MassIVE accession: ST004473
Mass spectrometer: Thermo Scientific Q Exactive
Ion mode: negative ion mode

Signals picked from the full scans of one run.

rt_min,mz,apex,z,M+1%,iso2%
11.42,73.020,4.7e5,-,-,-
11.42,205.051,3.9e5,-,-,-
11.42,248.196,2.9e5,-,-,-
11.42,74.044,2.4e5,-,-,-
11.42,118.082,2.2e5,-,-,-
11.42,141.070,2.0e5,-,-,-
11.43,193.035,9.7e5,-,-,-
11.43,183.070,9.2e5,-,-,-
11.43,75.009,8.2e5,-,-,-
11.43,393.142,4.3e5,-,-,-
11.44,378.141,1.3e6,-,-,-
11.44,115.077,6.0e5,-,-,-
11.44,212.093,5.7e5,-,-,-
11.44,99.009,4.1e5,-,-,-
11.44,249.069,2.6e5,-,-,-
11.44,244.975,7.1e5,-,-,-
11.44,220.948,3.0e5,-,-,-
11.44,118.000,2.3e5,-,-,-
11.45,91.031,8.6e5,-,-,-
11.45,94.030,5.3e5,-,-,-
11.45,377.147,6.0e5,-,-,-
11.46,185.159,1.1e6,-,-,-
11.46,103.004,7.4e5,-,-,-
11.46,245.223,5.2e5,-,-,-
11.46,185.171,4.7e5,-,-,-
11.46,381.150,4.3e5,-,-,-
11.46,92.063,2.5e5,-,-,-
11.46,248.200,2.2e5,-,-,-
11.46,221.160,2.1e5,-,-,-
11.47,91.031,8.5e5,-,-,-
11.47,75.009,8.3e5,-,-,-
11.47,77.015,2.0e5,-,-,-
11.48,89.024,1.6e6,-,-,-
11.48,179.038,7.8e5,-,-,-
11.48,94.030,6.1e5,-,-,-
11.48,101.024,5.8e5,-,-,-
11.49,117.075,5.8e5,-,-,-
11.49,245.246,2.1e5,-,-,-
11.50,86.000,1.0e6,-,-,-
11.50,185.174,3.7e5,-,-,-
11.50,232.083,2.7e5,-,-,-
11.51,129.019,4.5e5,-,-,-
11.51,245.219,6.0e5,-,-,-
11.51,92.062,2.8e5,-,-,-
11.51,248.195,2.8e5,-,-,-
11.51,221.156,2.5e5,-,-,-
11.51,141.070,2.2e5,-,-,-
11.52,94.030,5.2e5,1,6,-
11.52,223.057,3.0e5,-,-,-
11.52,148.033,2.1e5,-,-,-
11.52,184.998,9.3e5,-,-,-
11.52,244.978,4.7e5,-,-,-
11.52,184.981,3.8e5,-,-,-
11.52,92.007,2.2e5,-,-,-
11.52,220.951,2.2e5,-,-,-
11.53,75.009,8.3e5,-,-,-
11.53,245.216,2.4e5,-,-,-
11.53,275.114,4.8e5,-,-,-
11.53,103.040,2.7e5,-,-,-
11.54,380.152,2.1e5,-,-,-
11.55,101.061,4.4e5,-,-,-
11.55,244.953,1.9e5,-,-,-
11.55,221.160,1.9e5,-,-,-
11.56,142.020,7.4e5,-,-,-
11.56,112.986,5.7e5,-,-,-
11.57,288.109,2.6e5,-,-,-
11.58,75.009,8.5e5,-,-,-
11.59,247.950,2.1e5,-,-,-
11.59,92.063,1.9e5,-,-,-
11.60,114.056,2.0e5,-,-,-
11.61,140.963,2.2e5,-,-,-
11.62,285.002,4.5e5,-,-,-
11.65,185.155,4.2e5,-,-,-
11.65,247.082,2.4e5,-,-,-
11.65,156.030,2.3e5,-,-,-
11.65,244.972,2.0e5,-,-,-
11.67,140.964,2.2e5,-,-,-
11.69,143.108,5.2e5,-,-,-
11.70,101.061,4.9e5,1,7,-
11.70,141.070,2.3e5,-,-,-
11.70,233.103,2.0e5,-,-,-
11.72,244.113,2.2e5,-,-,-
11.73,308.099,2.2e5,-,-,-
11.73,185.155,2.2e5,-,-,-
11.74,106.041,3.9e5,-,-,-
11.75,126.905,5.0e5,-,-,-
11.76,136.052,2.8e5,-,-,-
11.76,103.040,2.2e5,-,-,-
11.79,359.125,2.0e5,-,-,-
11.80,140.964,2.2e5,-,-,-
11.81,391.572,2.0e5,-,-,-
11.82,104.007,3.7e5,-,-,-
11.83,784.151,4.9e5,-,-,-
11.83,232.083,2.6e5,1,10,-
11.85,141.069,1.9e5,-,-,-
11.86,106.041,4.0e5,-,-,-
11.87,136.892,6.6e5,-,-,-
11.87,135.895,2.3e5,-,-,-
11.89,189.041,3.5e5,-,-,-
11.90,288.109,2.3e5,1,18,-
11.92,141.071,2.2e5,-,-,-
11.97,140.964,2.2e5,-,-,-
12.01,296.942,5.0e5,-,-,-
12.01,152.002,2.0e5,-,-,-
12.01,103.040,2.0e5,-,-,-
12.04,141.070,2.2e5,-,-,-
12.06,135.021,2.2e5,-,-,-
12.06,140.964,2.1e5,-,-,-
12.08,114.936,9.9e5,-,-,-
12.08,205.072,6.2e5,-,-,-
12.08,664.118,2.6e5,-,-,-
12.10,103.040,2.0e5,-,-,-
12.11,114.936,1.1e6,-,-,-
12.12,140.964,2.2e5,-,-,-
12.13,103.040,2.0e5,-,-,-
12.14,141.070,2.1e5,-,-,-
12.15,114.936,1.3e6,-,-,-
12.17,114.936,1.4e6,-,-,-
12.18,141.070,2.2e5,-,-,-
12.20,296.952,5.8e5,-,-,-
12.21,298.948,3.0e5,-,-,-
12.22,177.041,2.9e5,-,-,-
12.22,140.963,2.2e5,-,-,-
12.23,347.103,3.9e5,1,16,-
12.24,320.093,1.5e6,-,-,-
12.28,181.010,4.6e5,-,-,-
12.28,141.070,2.2e5,-,-,-
12.31,140.963,2.1e5,-,-,-
12.34,112.937,3.3e5,-,-,-
12.34,172.958,2.5e5,-,-,-
12.36,199.056,4.3e5,-,-,-
12.38,119.017,9.2e5,1,5,-
12.39,140.963,2.1e5,-,-,-
12.41,141.070,2.1e5,-,-,-
12.42,100.986,2.5e5,-,-,-
12.44,179.038,8.0e5,-,-,-
12.46,136.892,1.2e6,-,-,-
12.46,132.868,6.9e5,-,-,-
12.46,135.895,4.4e5,-,-,-
12.46,98.967,4.2e5,-,-,-
12.46,132.900,2.1e5,-,-,-
12.47,140.964,2.2e5,-,-,-
12.49,147.947,2.0e5,-,-,-
12.52,118.093,2.5e5,-,-,-
12.52,141.071,2.1e5,-,-,-
12.53,235.954,2.4e5,-,-,-
12.53,203.029,3.0e5,-,-,-
12.54,179.038,7.9e5,-,-,-
12.55,141.070,2.0e5,-,-,-
12.56,116.935,9.4e5,-,-,-
12.56,127.897,8.1e5,-,-,-
12.56,74.025,6.8e5,-,-,-
12.57,118.010,3.7e5,-,-,-
12.60,202.033,2.1e5,-,-,-
12.64,158.043,3.2e5,-,-,-
12.64,72.009,4.8e5,-,-,-
12.64,306.251,1.9e5,-,-,-
12.65,126.905,4.5e5,-,-,-
12.67,74.025,8.6e5,-,-,-
12.68,200.054,9.9e5,1,8,-
12.68,231.024,4.2e5,-,-,-
12.68,132.964,1.9e5,-,-,-
12.68,145.989,4.0e5,-,-,-
12.68,305.905,2.5e5,-,-,-
12.68,120.055,2.4e5,-,-,-
12.68,294.013,2.0e5,-,-,-
12.69,146.101,4.3e5,-,-,-
12.69,133.063,2.3e5,-,-,-
12.70,119.054,1.4e6,-,-,-
12.71,145.991,5.5e5,-,-,-
12.71,118.011,4.8e5,-,-,-
12.71,305.911,2.7e5,-,-,-
12.71,132.966,2.2e5,-,-,-
12.71,140.965,2.1e5,-,-,-
12.72,74.025,9.4e5,-,-,-
12.72,287.087,2.2e5,-,-,-
12.73,88.040,5.1e5,-,-,-
12.73,118.092,4.7e5,-,-,-
12.73,315.081,3.8e5,1,22,-
12.73,91.050,3.0e5,-,-,-
12.73,145.980,1.9e5,-,-,-
12.73,146.102,6.3e5,1,9,14
12.73,245.971,2.4e5,-,-,-
12.74,209.042,2.6e5,-,-,-
12.74,497.094,1.9e5,-,-,-
12.74,228.049,6.8e5,-,-,-
12.74,131.045,2.5e5,-,-,-
12.74,250.031,2.0e5,-,-,-
12.75,168.028,1.3e6,1,10,13
12.75,175.036,5.0e5,-,-,-
12.75,129.039,3.3e5,-,-,-
12.75,132.030,2.8e5,-,-,-
12.77,130.042,4.8e5,-,-,-
12.77,105.066,2.2e5,-,-,-
12.77,193.065,2.8e5,-,-,-
12.77,147.043,2.1e5,-,-,-
12.78,306.252,4.5e5,-,-,-
12.78,475.112,3.2e5,-,-,-
12.78,272.089,5.7e5,1,11,-
12.78,635.143,3.3e5,-,-,-
12.79,119.017,7.9e5,-,-,-
12.79,369.072,2.0e5,-,-,-
12.79,165.019,2.8e5,-,-,-
12.79,145.978,1.9e5,-,-,-
12.80,613.161,6.2e5,1,25,-
12.80,146.103,5.4e5,-,-,-
12.80,118.093,4.1e5,-,-,-
12.81,403.556,8.5e5,2,26,-
12.81,133.064,3.0e5,-,-,-
12.81,141.071,2.1e5,-,-,-
12.81,309.086,2.0e5,-,-,-
12.82,179.038,7.5e5,-,-,-
12.83,118.014,2.9e5,-,-,-
12.83,118.010,4.0e5,-,-,-
12.84,140.963,2.2e5,-,-,-
12.84,146.104,2.2e5,-,-,-
12.85,144.067,3.5e5,-,-,-
12.85,304.061,1.3e6,-,-,-
12.86,173.057,7.6e5,1,8,10
12.88,146.966,5.2e5,-,-,-
12.88,179.038,7.4e5,-,-,-
12.88,306.246,4.2e5,1,11,-
12.89,164.039,9.5e5,-,-,-
12.89,191.056,2.8e5,-,-,-
12.89,141.070,2.3e5,-,-,-
12.89,118.041,2.0e5,-,-,-
12.89,305.911,2.7e5,3,89,-
12.90,440.133,1.4e6,1,21,3
12.90,328.080,2.4e5,-,-,-
12.90,132.965,3.4e5,-,-,-
12.91,118.093,3.0e5,-,-,-
12.91,141.072,2.1e5,-,-,-
12.92,87.009,6.8e5,-,-,-
12.92,563.124,3.6e5,-,-,-
12.92,106.041,2.0e5,-,-,-
12.93,118.014,3.2e5,-,-,-
12.93,71.014,2.0e5,-,-,-
12.93,117.010,1.9e5,-,-,-
12.94,370.127,4.7e5,-,-,-
12.94,217.072,4.1e5,1,14,-
12.95,115.004,1.4e6,1,10,-
12.95,203.056,9.5e5,1,11,-
12.95,367.057,3.4e5,-,-,-
12.95,406.002,2.9e5,-,-,-
12.95,96.929,2.2e5,-,-,-
12.95,96.990,3.8e5,-,-,-
12.95,245.067,2.3e5,-,-,-
12.96,382.551,6.3e5,2,25,-
12.96,239.998,2.6e5,-,-,-
12.97,236.988,1.1e6,1,8,14
12.97,225.004,7.8e5,1,15,-
12.97,305.045,5.6e5,-,-,-
12.97,219.051,4.0e5,-,-,-
12.97,235.992,3.0e5,-,-,-
12.97,628.057,2.2e5,-,-,-
12.97,118.011,2.1e5,-,-,-
12.97,426.026,2.0e5,-,-,-
12.97,609.084,3.2e5,1,33,-
12.97,96.923,2.2e5,-,-,-
12.98,132.966,3.2e5,-,-,-
12.98,337.035,2.5e5,-,-,-
12.99,612.095,1.4e6,1,14,6
12.99,178.963,4.8e5,-,-,-
12.99,260.058,4.1e5,-,-,-
12.99,167.018,2.7e5,-,-,-
12.99,611.092,2.3e5,-,-,-
12.99,160.062,1.7e6,1,8,-
12.99,302.534,1.1e6,2,22,-
12.99,241.994,3.4e5,-,-,-
12.99,305.544,3.4e5,-,-,-
12.99,293.019,3.0e5,-,-,-
13.00,402.029,1.3e6,1,12,-
13.00,114.936,1.2e6,-,-,-
13.00,179.038,7.9e5,-,-,-
13.00,216.909,7.2e5,-,-,-
13.00,112.986,7.0e5,-,-,-
13.00,252.915,3.8e5,-,-,-
13.00,147.069,3.0e5,-,-,-
13.00,196.923,2.5e5,-,-,-
13.00,88.988,8.9e5,-,-,-
13.00,174.937,5.9e5,-,-,-
13.00,118.942,5.9e5,-,-,-
13.00,97.959,4.7e5,-,-,-
13.00,133.064,3.2e5,-,-,-
13.00,196.885,2.9e5,-,-,-
13.00,141.070,2.4e5,-,-,-
13.00,118.092,1.9e5,-,-,-
13.04,144.078,9.4e5,1,7,-
13.04,134.037,2.9e5,-,-,-
13.04,535.037,2.8e5,-,-,-
13.04,209.009,2.4e5,-,-,-
13.07,129.019,1.5e6,1,10,14
13.07,189.041,1.1e6,1,10,-
13.07,176.019,7.9e5,-,-,-
13.07,85.029,5.4e5,1,11,24
13.07,111.009,4.4e5,-,-,-
13.07,353.078,3.6e5,-,-,-
13.07,163.025,2.6e5,-,-,-
13.07,419.055,2.5e5,-,-,-
13.10,122.025,1.5e6,1,8,-
13.10,127.051,7.8e5,1,8,-
13.10,148.072,5.2e5,-,-,-
13.10,227.065,4.6e5,-,-,-
13.10,157.014,4.3e5,-,-,-
13.10,247.094,3.5e5,-,-,-
13.10,156.028,2.9e5,-,-,-
13.10,299.025,2.7e5,-,-,-
13.10,167.044,2.3e5,-,-,-
13.10,343.070,2.3e5,-,-,-
13.10,320.056,1.9e5,-,-,-
13.12,613.141,1.1e6,1,25,-
13.12,568.058,8.7e5,1,37,-
13.12,136.892,8.6e5,-,-,-
13.12,247.971,3.8e5,1,22,38
13.12,593.050,3.7e5,-,-,-
13.12,189.052,3.6e5,-,-,-
13.12,135.895,3.5e5,-,-,-
13.12,158.939,3.2e5,-,-,-
13.12,132.868,3.1e5,-,-,-
13.12,616.151,2.4e5,-,-,-
13.12,99.926,2.2e5,-,-,-
13.12,145.007,1.9e5,-,-,-
13.15,565.048,9.6e5,1,24,22
13.15,135.040,9.3e5,-,-,-
13.15,570.065,7.6e5,-,-,-
13.18,354.062,1.3e6,1,14,-
13.18,103.040,3.6e5,-,-,-
13.18,115.921,3.5e5,-,-,-
13.18,252.486,3.0e5,-,-,-
13.18,131.046,3.0e5,-,-,-
13.18,505.979,2.6e5,-,-,-
13.18,140.962,2.2e5,-,-,-
13.18,132.964,1.9e5,-,-,-
13.18,447.091,1.9e5,-,-,-
13.21,378.098,3.8e5,-,-,-
13.21,236.953,3.0e5,-,-,-
13.21,104.001,2.8e5,-,-,-
13.21,104.070,2.3e5,-,-,-
13.21,195.906,2.2e5,-,-,-
13.21,343.091,2.0e5,-,-,-
13.24,186.038,5.9e5,1,11,-
13.24,248.072,3.6e5,-,-,-
13.24,140.964,2.4e5,-,-,-
13.24,106.042,2.4e5,-,-,-
13.24,610.114,2.2e5,-,-,-
13.24,107.045,1.9e5,-,-,-
13.26,146.966,1.1e6,-,-,-
13.26,104.069,2.7e5,-,-,-
13.26,278.001,2.3e5,-,-,-
13.29,346.056,1.0e6,1,12,-
13.29,338.067,9.8e5,1,10,-
13.29,235.954,2.8e5,-,-,-
13.29,78.959,2.0e5,-,-,-
13.35,585.048,1.1e6,1,10,-
13.35,174.016,9.8e5,-,-,-
13.35,333.060,8.6e5,-,-,-
13.35,579.027,6.5e5,1,17,-
13.35,292.020,4.1e5,-,-,-
13.35,289.010,2.2e5,-,-,-
13.35,582.038,1.9e5,-,-,-
13.38,323.029,7.0e5,1,10,-
13.38,296.052,6.5e5,-,-,-
13.38,540.053,5.8e5,1,15,-
13.38,201.026,5.8e5,-,-,-
13.38,205.035,4.2e5,-,-,-
13.38,535.085,3.9e5,2,41,-
13.38,313.974,2.4e5,-,-,-
13.38,92.975,2.4e5,-,-,-
13.40,174.088,1.1e6,1,8,-
13.40,174.992,8.5e5,1,5,-
13.40,131.083,7.8e5,-,-,-
13.40,171.006,7.0e5,1,7,11
13.40,110.985,5.9e5,-,-,-
13.40,141.071,2.0e5,-,-,-
13.43,75.009,1.2e6,-,-,-
13.43,318.096,6.5e5,-,-,-
13.43,132.982,3.1e5,-,-,-
13.46,287.100,2.1e5,-,-,-
13.49,426.023,1.4e6,1,13,4
13.49,275.125,1.0e6,-,-,-
13.49,129.056,6.8e5,-,-,-
13.49,117.929,2.6e5,-,-,-
13.49,187.109,2.5e5,-,-,-
13.51,639.105,1.6e6,2,55,-
13.51,671.058,1.5e6,1,28,20
13.51,633.128,7.5e5,1,29,9
13.51,335.025,7.1e5,2,23,-
13.51,689.047,6.2e5,1,24,56
13.51,742.069,6.1e5,1,21,-
13.51,273.002,5.6e5,-,-,-
13.51,158.939,5.4e5,-,-,-
13.51,668.565,4.3e5,1,51,-
13.51,306.068,3.7e5,2,27,-
13.51,667.566,3.4e5,-,-,-
13.51,344.020,2.9e5,2,22,-
13.51,650.096,2.4e5,2,60,-
13.51,651.095,2.2e5,-,-,-
13.55,481.001,7.2e5,1,19,44
13.55,101.024,5.1e5,-,-,-
13.55,541.022,4.2e5,1,17,41
